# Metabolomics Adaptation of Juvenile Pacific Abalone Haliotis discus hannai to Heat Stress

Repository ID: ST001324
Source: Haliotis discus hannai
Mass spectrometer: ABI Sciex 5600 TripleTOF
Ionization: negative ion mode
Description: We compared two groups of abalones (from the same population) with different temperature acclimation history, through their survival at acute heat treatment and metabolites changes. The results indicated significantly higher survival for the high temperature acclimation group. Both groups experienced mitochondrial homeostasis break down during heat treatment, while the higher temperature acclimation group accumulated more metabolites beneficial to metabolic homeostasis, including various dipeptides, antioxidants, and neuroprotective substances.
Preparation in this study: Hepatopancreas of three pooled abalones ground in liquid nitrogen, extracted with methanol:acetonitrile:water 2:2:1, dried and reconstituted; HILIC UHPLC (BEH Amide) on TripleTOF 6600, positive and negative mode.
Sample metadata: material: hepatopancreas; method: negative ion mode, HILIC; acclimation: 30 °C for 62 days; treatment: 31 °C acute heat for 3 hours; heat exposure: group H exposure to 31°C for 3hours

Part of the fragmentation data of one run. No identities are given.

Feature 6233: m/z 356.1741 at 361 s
41.9978,50 | 61.9854,25 | 69.0372,25 | 83.0297,25 | 84.0547,21
96.9641,25 | 109.0391,50 | 112.0443,50 | 113.0222,25 | 114.0494,25
127.0486,100 | 128.0278,25 | 130.0616,25 | 145.0615,25 | 162.0494,25
170.0529,25 | 180.1192,25 | 185.1652,25 | 198.1318,50 | 200.0532,25
206.0908,50 | 209.1017,25 | 210.0863,75 | 211.1489,25 | 212.9538,21
215.1352,21 | 224.1024,100 | 227.0954,25 | 229.1713,25 | 242.1243,75
255.1348,25 | 294.2148,50 | 295.2039,25 | 320.1947,50 | 338.2174,50
339.1898,75

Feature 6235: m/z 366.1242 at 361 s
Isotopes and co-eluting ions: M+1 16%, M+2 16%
41.9960,4 | 59.0114,4 | 71.0128,4 | 78.9226,4 | 79.9535,16
85.0289,4 | 94.9816,4 | 113.0207,4 | 116.9202,4 | 124.0068,100
126.9077,4 | 128.0326,4 | 136.0361,4 | 139.0389,4 | 142.0861,4
153.0387,4 | 154.0661,4 | 155.0129,5 | 156.0575,4 | 166.0614,5
169.0958,4 | 173.0587,4 | 176.0479,4 | 191.0571,4 | 194.0289,4
200.0412,5 | 222.1271,5 | 224.1423,4 | 226.1519,4 | 230.0060,4
241.1522,4 | 254.1011,4 | 262.0953,4 | 263.1520,4 | 361.0864,16
366.1215,5

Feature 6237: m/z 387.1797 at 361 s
57.0376,8 | 59.0168,23 | 60.9958,8 | 61.9898,23 | 83.0514,8
85.0263,8 | 89.0351,8 | 91.0433,6 | 101.0313,8 | 109.0435,8
113.0192,8 | 115.0375,8 | 119.0373,15 | 127.0534,15 | 130.0921,8
134.0438,8 | 145.0598,75 | 149.0388,15 | 157.0087,8 | 161.0402,8
172.1024,8 | 198.0863,8 | 214.1141,15 | 223.0853,15 | 240.1255,8
241.0911,100 | 249.0858,15 | 257.1478,8 | 267.1037,8 | 285.1785,8
298.1060,8 | 325.1829,8 | 327.2057,8 | 353.2042,8 | 369.1609,15
371.2212,30

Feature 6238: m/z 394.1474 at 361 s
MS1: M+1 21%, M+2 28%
41.9978,29 | 59.0136,29 | 60.0153,29 | 61.9898,33 | 74.0224,29
83.0527,29 | 88.0342,29 | 89.0312,29 | 95.0118,29 | 99.0551,29
101.0214,29 | 104.0309,29 | 108.0464,29 | 110.0230,33 | 111.0143,29
112.9490,29 | 119.0113,67 | 120.0129,33 | 122.9745,33 | 162.0226,100
193.0338,33 | 197.0769,29 | 200.0472,29 | 201.0881,29 | 206.0727,29
217.9974,29 | 224.7424,29 | 225.0648,33 | 229.0798,100 | 241.0977,29
245.0392,29 | 257.1433,33 | 263.2295,29 | 270.0747,29 | 287.0087,29
387.1881,33

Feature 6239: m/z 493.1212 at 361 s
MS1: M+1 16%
59.0190,8 | 60.9958,8 | 61.9920,25 | 79.9535,7 | 86.0218,7
99.0033,7 | 100.9960,7 | 120.0406,7 | 120.9508,7 | 122.9776,25
123.9974,7 | 128.0342,7 | 133.0175,8 | 135.0300,100 | 151.0287,8
211.0101,25 | 295.1314,7 | 300.0843,7 | 305.1864,7 | 309.1270,7
310.1186,8 | 311.1588,7 | 312.9860,7 | 314.0136,7 | 314.1805,7
322.0355,7 | 325.1753,7 | 327.0863,7 | 329.0385,17 | 337.1353,7
340.0937,7 | 343.0259,7 | 346.1589,7 | 347.0354,7 | 351.0471,7
377.2073,7

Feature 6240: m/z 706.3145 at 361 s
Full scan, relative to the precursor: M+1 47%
70.0309,21 | 112.0398,25 | 154.0539,100 | 183.0715,21 | 197.0512,50
198.0447,21 | 210.9999,21 | 218.0555,21 | 241.1282,21 | 243.9888,21
266.1101,21 | 269.0157,21 | 316.1664,25 | 448.2023,50 | 491.0771,21
499.2921,21 | 501.0050,21 | 503.0642,25 | 528.9578,25 | 543.8412,21
545.2054,21 | 546.2297,21 | 554.6701,21 | 563.0018,21 | 569.2880,21
573.9212,21 | 586.2037,21 | 591.3801,21 | 594.2747,21 | 599.0565,21
601.2770,21 | 605.2464,25 | 608.1020,21 | 613.3008,21 | 614.5822,21
688.2270,25

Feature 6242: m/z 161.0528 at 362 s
43.0212,29 | 45.0012,29 | 55.0211,29 | 57.0343,33 | 59.0146,33
60.9936,100 | 71.0163,29 | 72.9693,29 | 84.0224,29 | 85.0327,33
99.0452,29 | 101.0609,67 | 133.0158,29 | 134.0128,29 | 143.8857,29

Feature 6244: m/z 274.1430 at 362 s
41.9968,29 | 59.0157,67 | 60.0196,33 | 61.9887,29 | 84.0520,29
87.0178,29 | 98.0617,29 | 99.0438,67 | 113.0580,29 | 115.0374,29
116.0753,29 | 118.0503,29 | 125.0684,29 | 126.9867,29 | 128.1136,33
130.0871,33 | 142.1262,29 | 143.0357,29 | 154.0834,29 | 166.0179,29
167.0861,29 | 172.0414,29 | 184.0976,29 | 185.0388,29 | 186.0496,29
186.1550,29 | 187.1130,29 | 192.1034,29 | 196.1210,33 | 214.0974,29
228.1107,100 | 230.0953,29 | 274.1428,33

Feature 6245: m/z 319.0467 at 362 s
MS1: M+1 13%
43.0184,4 | 61.9887,25 | 73.0294,22 | 85.0289,19 | 87.0073,100
113.0251,10 | 115.0013,32 | 157.0103,7

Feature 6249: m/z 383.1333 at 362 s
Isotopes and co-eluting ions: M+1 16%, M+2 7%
74.9891,5 | 86.9890,4 | 134.0453,100

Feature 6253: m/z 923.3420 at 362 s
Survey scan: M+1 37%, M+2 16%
113.0266,86 | 133.0060,86 | 172.0266,86 | 175.0293,100 | 177.0486,86
182.0479,86 | 186.0438,86 | 193.0336,86 | 216.0367,100 | 234.0730,100
234.9963,86 | 245.1204,86 | 261.0473,86 | 274.1381,86 | 318.0856,100
350.1784,86 | 755.5022,86 | 773.3319,100 | 781.0930,86 | 801.0529,86
801.5900,86 | 803.0508,100 | 817.1459,86 | 819.2563,86 | 827.3733,86
839.9842,86 | 843.3722,86 | 861.2885,86 | 861.8495,86 | 863.0711,100
863.4634,86 | 864.9506,86 | 877.2608,86 | 883.7200,86 | 905.3064,100
920.4089,100

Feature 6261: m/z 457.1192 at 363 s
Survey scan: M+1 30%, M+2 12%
61.9876,16 | 87.0047,8 | 98.0241,8 | 105.9979,40 | 115.0013,8
116.9262,8 | 125.0165,8 | 135.0527,8 | 149.0370,16 | 156.0556,8
156.9997,8 | 166.0667,16 | 178.0747,8 | 200.0490,16 | 231.1004,7
235.0221,7 | 241.0997,7 | 254.9730,8 | 256.0378,100 | 267.1081,7
272.0828,7 | 303.2277,7 | 306.0779,7 | 308.9538,7 | 309.0872,7
309.1959,7 | 314.9978,7 | 319.1592,7 | 321.0978,7 | 325.0939,7
331.0091,7 | 333.1244,7 | 335.0997,8 | 341.1801,7 | 342.1334,7
342.9865,7

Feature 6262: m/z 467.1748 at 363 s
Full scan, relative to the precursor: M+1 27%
42.0032,20 | 79.9546,20 | 94.9774,20 | 105.9965,20 | 111.0172,60
116.0329,20 | 124.0067,60 | 125.0024,20 | 134.0469,20 | 134.9890,20
140.0348,20 | 144.0257,20 | 160.0199,100 | 162.0385,40 | 185.0522,20
190.0385,80 | 193.0395,20 | 200.0550,20 | 204.9604,20 | 210.9936,20
220.0458,40 | 225.0667,20 | 227.0550,20 | 250.0558,20 | 256.0445,20
270.0075,20 | 280.0682,100 | 280.9673,17 | 282.2596,17 | 283.1504,17
283.8626,17 | 302.9537,20 | 380.0864,20 | 405.0874,20 | 407.2399,20
449.2796,20

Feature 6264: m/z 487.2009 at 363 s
61.9887,11 | 89.0271,6 | 109.0463,6 | 113.0281,11 | 116.9292,11
127.0533,11 | 128.0325,6 | 141.0126,11 | 145.0630,100 | 161.0383,11
179.0569,6 | 240.9448,6 | 247.0736,6 | 254.9753,5 | 255.1369,5
257.0912,5 | 263.0013,5 | 273.0015,5 | 274.2498,5 | 276.1171,5
284.0639,5 | 287.2561,5 | 294.9984,5 | 299.0114,5 | 300.9537,5
316.1611,5 | 317.1339,5 | 319.0086,5 | 322.9513,5 | 323.1736,5
325.9052,5 | 427.2316,6 | 443.1792,6 | 452.1676,6 | 469.0566,6
469.2880,6

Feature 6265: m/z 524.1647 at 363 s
120.9646,6 | 133.0141,6 | 139.0288,6 | 145.0563,12 | 154.0642,6
170.0931,6 | 182.0251,100 | 282.1392,12 | 282.9755,6 | 287.8376,5
287.9401,5 | 298.0232,5 | 303.0589,5 | 306.9735,5 | 311.6670,5
322.9665,5 | 323.1256,5 | 337.1996,5 | 341.1152,5 | 344.1066,5
345.0796,5 | 346.0645,6 | 357.9871,5 | 358.9449,5 | 360.0187,5
369.1768,5 | 373.9633,5 | 374.9504,5 | 378.0071,5 | 379.0734,5
382.0121,5 | 382.1165,5 | 383.2547,5 | 408.2700,5 | 487.2910,12
506.1353,6

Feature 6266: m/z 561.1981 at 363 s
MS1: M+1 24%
60.9892,17 | 61.9876,87 | 89.0218,17 | 99.0452,17 | 113.0221,17
122.9775,17 | 136.9883,35 | 152.9968,100 | 161.0544,35 | 171.0015,17
172.9883,17 | 177.0672,17 | 178.0822,17 | 179.0512,35 | 182.0157,17
195.0440,17 | 219.0567,17 | 278.0024,17 | 281.0827,17 | 341.1049,17
358.0828,87 | 360.0374,15 | 370.2387,15 | 377.1824,15 | 380.9801,15
381.1447,35 | 389.1536,15 | 396.9854,15 | 441.2318,17 | 479.0188,17
498.2592,17 | 501.0454,17 | 517.2101,17 | 519.1359,35 | 525.3340,17
543.1429,17

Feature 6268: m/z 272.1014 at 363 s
69.0349,86 | 82.0402,86 | 83.0258,86 | 85.0393,86 | 102.9943,86
110.0215,86 | 124.0052,86 | 126.0747,86 | 127.0486,86 | 129.0283,86
138.0629,86 | 143.0644,86 | 145.0445,100 | 155.9433,86 | 157.0632,86
158.0175,86 | 167.0662,86 | 167.9592,86 | 172.9606,86 | 190.0173,86
192.1172,86 | 193.8899,86 | 210.1963,86 | 212.0749,86 | 213.0358,86
229.0776,86

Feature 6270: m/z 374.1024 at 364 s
61.9876,100 | 74.0284,21 | 78.9538,25 | 80.9644,21 | 83.9993,21
85.0328,21 | 89.0205,25 | 101.0228,50 | 107.0146,21 | 116.9308,25
124.0036,21 | 127.0454,21 | 129.0347,21 | 144.0713,21 | 152.9986,75
159.0030,21 | 162.0601,21 | 171.0053,50 | 177.0318,21 | 182.0139,21
182.9954,21 | 195.0775,21 | 197.0472,21 | 201.0581,21 | 202.0916,21
227.0657,21 | 247.1533,21 | 248.9726,21 | 256.0806,21 | 257.1635,21
258.1425,21 | 274.0475,21 | 289.1028,50 | 294.2219,21 | 339.1405,25
344.1172,25

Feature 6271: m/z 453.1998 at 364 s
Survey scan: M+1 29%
61.9876,50 | 101.0228,43 | 108.0522,43 | 113.0222,43 | 116.9263,43
136.9818,43 | 139.0239,43 | 142.0425,50 | 146.0448,100 | 151.0822,43
152.9951,43 | 160.0768,43 | 161.0438,43 | 162.9756,43 | 169.0830,43
171.0567,43 | 179.0476,43 | 188.0601,43 | 189.0713,43 | 250.1181,43
251.0190,43 | 267.0738,43 | 272.9784,43 | 289.0263,43 | 293.0275,43
295.9962,43 | 308.8132,43 | 309.0305,43 | 315.0703,43 | 317.1040,43
323.0197,43 | 326.1236,43 | 329.0333,43 | 339.1768,43 | 341.0064,43
347.1897,43

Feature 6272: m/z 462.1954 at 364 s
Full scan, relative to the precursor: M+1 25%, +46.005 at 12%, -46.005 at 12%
61.9909,75 | 72.9946,50 | 89.0285,25 | 113.0207,50 | 133.0126,50
154.0486,75 | 155.0549,25 | 213.0153,25 | 215.1537,25 | 216.0492,100
234.0624,75 | 255.1033,25 | 256.0469,21 | 257.0779,21 | 258.0770,21
260.0992,21 | 261.1155,21 | 270.1439,21 | 282.0049,21 | 294.9913,21
295.9890,21 | 319.1393,21 | 324.0940,21 | 328.1978,21 | 330.0921,21
333.9407,21 | 338.1552,21 | 341.1414,21 | 352.1959,21 | 356.9643,21
358.9664,21 | 363.1293,21 | 371.1128,21 | 374.2380,25 | 382.8863,21
387.0691,21

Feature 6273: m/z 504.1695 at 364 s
61.9887,50 | 63.9940,25 | 78.9588,21 | 80.9201,21 | 86.0218,21
94.0280,21 | 98.9460,21 | 125.0040,100 | 143.0274,25 | 162.0440,25
178.0054,25 | 195.0402,25 | 216.0513,25 | 250.0337,50 | 268.0484,100
299.0262,25 | 309.1096,25 | 310.1284,25 | 327.1243,25 | 345.0537,21
357.1954,21 | 362.0937,21 | 364.1476,21 | 370.2389,21 | 372.1097,21
375.1656,21 | 378.0701,21 | 378.9669,21 | 383.2301,21 | 384.0559,25
403.0509,21 | 405.1866,21 | 414.0976,25 | 441.2969,25 | 444.1207,25
468.3328,25

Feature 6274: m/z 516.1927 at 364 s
61.9865,100 | 63.9906,13 | 146.0482,5 | 190.0716,11

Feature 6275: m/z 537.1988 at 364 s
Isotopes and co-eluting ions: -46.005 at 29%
59.0125,11 | 61.9887,40 | 71.0187,11 | 114.0539,11 | 115.0059,11
119.0404,11 | 129.0187,11 | 143.0324,11 | 146.0448,11 | 149.0439,11
154.0608,40 | 166.0397,11 | 170.0474,11 | 177.0449,13 | 179.0551,13
184.0100,11 | 193.1353,11 | 195.0481,100 | 258.1470,13 | 332.9425,13
354.1422,26 | 355.1002,11 | 355.2220,11 | 372.9804,11 | 383.0486,11
390.9579,11 | 397.0220,11 | 401.1573,11 | 412.9402,11 | 415.1449,11
443.2179,11 | 447.1021,11 | 449.1160,11 | 455.0981,11 | 455.3049,11
537.1957,13

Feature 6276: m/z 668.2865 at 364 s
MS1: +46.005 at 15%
86.0270,100 | 101.0242,86 | 104.0351,86 | 121.9481,86 | 130.0455,100
154.0625,86 | 167.0280,86 | 179.0476,86 | 181.0123,86 | 183.0866,86
187.0670,86 | 195.0520,100 | 215.0939,86 | 340.9986,100 | 438.1703,86
447.1704,100 | 464.1544,100 | 466.0395,86 | 478.0169,86 | 481.1621,100
494.1742,86 | 503.0136,86 | 508.0280,86 | 520.9854,86 | 522.9856,86
525.0476,86 | 526.0367,86 | 534.7036,86 | 537.3748,100 | 548.1230,86
551.2926,86 | 562.0518,86 | 563.2084,86 | 567.1741,86 | 580.2170,86
586.0402,86

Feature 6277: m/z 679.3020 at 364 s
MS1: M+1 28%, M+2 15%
72.9934,33 | 96.9599,29 | 142.9232,29 | 154.0521,67 | 157.0262,29
160.0075,29 | 161.0366,29 | 182.0177,29 | 195.0520,29 | 207.0400,29
216.0472,29 | 226.0736,29 | 332.1019,67 | 350.1102,67 | 433.1516,67
444.1474,33 | 451.1554,100 | 462.1674,29 | 463.1045,29 | 465.0480,29
476.1108,29 | 476.9176,29 | 488.1136,33 | 492.2579,29 | 505.3171,29
512.0682,29 | 519.2227,33 | 525.0444,29 | 535.9554,29 | 536.0627,29
537.2152,29 | 559.0240,29 | 562.0584,29 | 591.2432,29 | 619.3047,33
668.2411,67

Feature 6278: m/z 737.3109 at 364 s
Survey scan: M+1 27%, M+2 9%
61.9876,29 | 75.0074,33 | 129.0570,33 | 451.1195,33 | 467.2629,29
474.9463,29 | 479.0375,29 | 480.1947,29 | 491.0053,29 | 492.1176,29
508.2149,29 | 509.1753,33 | 519.0786,29 | 529.6560,29 | 532.2271,29
544.1656,29 | 545.0576,29 | 545.9340,29 | 560.9462,29 | 572.3499,29
595.0731,29 | 595.9200,29 | 601.1769,29 | 605.0491,29 | 605.4052,29
619.1053,29 | 633.0684,29 | 638.9657,29 | 657.1567,33 | 677.4891,33
679.2424,67 | 689.1893,33 | 693.3682,67 | 701.2576,100 | 719.2717,67
734.9825,100

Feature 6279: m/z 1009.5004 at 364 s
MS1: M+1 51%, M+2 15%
666.2736,7 | 737.2702,100

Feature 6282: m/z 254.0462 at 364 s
59.0146,33 | 61.9875,33 | 72.0085,29 | 78.9662,29 | 79.9584,67
80.9681,33 | 86.0074,29 | 93.0371,33 | 97.0303,29 | 98.9696,29
101.0227,29 | 110.0213,33 | 115.0509,29 | 122.0240,29 | 124.0066,100
128.0753,29 | 130.9476,29 | 136.0064,67 | 140.0413,29 | 144.0171,29
162.0223,29 | 173.9840,67 | 176.0625,33 | 180.0359,33

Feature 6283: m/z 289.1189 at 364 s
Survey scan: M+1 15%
57.0322,7 | 59.0135,31 | 61.9941,8 | 64.9531,7 | 71.0174,8
72.0431,7 | 73.0149,7 | 75.0060,8 | 80.9668,8 | 82.0325,8
87.0112,8 | 96.0059,8 | 98.0602,8 | 99.0423,8 | 100.0490,8
102.0522,8 | 111.0067,8 | 126.0919,15 | 128.0324,100 | 129.0138,8
141.0693,15 | 142.0558,8 | 146.0463,8 | 153.0714,8 | 160.0624,7
164.0247,15 | 165.0865,7 | 167.0442,15 | 169.0024,7 | 171.0970,7
174.0971,7 | 185.0559,8 | 192.0565,8 | 211.1445,8 | 213.0765,8
257.0730,8

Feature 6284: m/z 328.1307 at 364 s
41.0028,17 | 59.0103,20 | 61.9897,100 | 83.0539,20 | 85.0301,20
89.0217,17 | 93.0439,17 | 94.0238,17 | 102.0536,17 | 111.0497,20
114.0312,17 | 115.0464,17 | 116.0767,17 | 118.0533,17 | 121.9976,17
124.0081,17 | 127.0405,17 | 128.0340,40 | 130.0838,20 | 131.0891,17
137.0359,17 | 138.0412,17 | 140.0347,17 | 142.0139,17 | 143.0844,17
154.0641,80 | 159.0364,17 | 166.0847,17 | 169.1010,17 | 172.9955,17
177.9846,17 | 181.0726,17 | 184.1185,20 | 186.0245,40 | 268.1309,40
284.2366,40
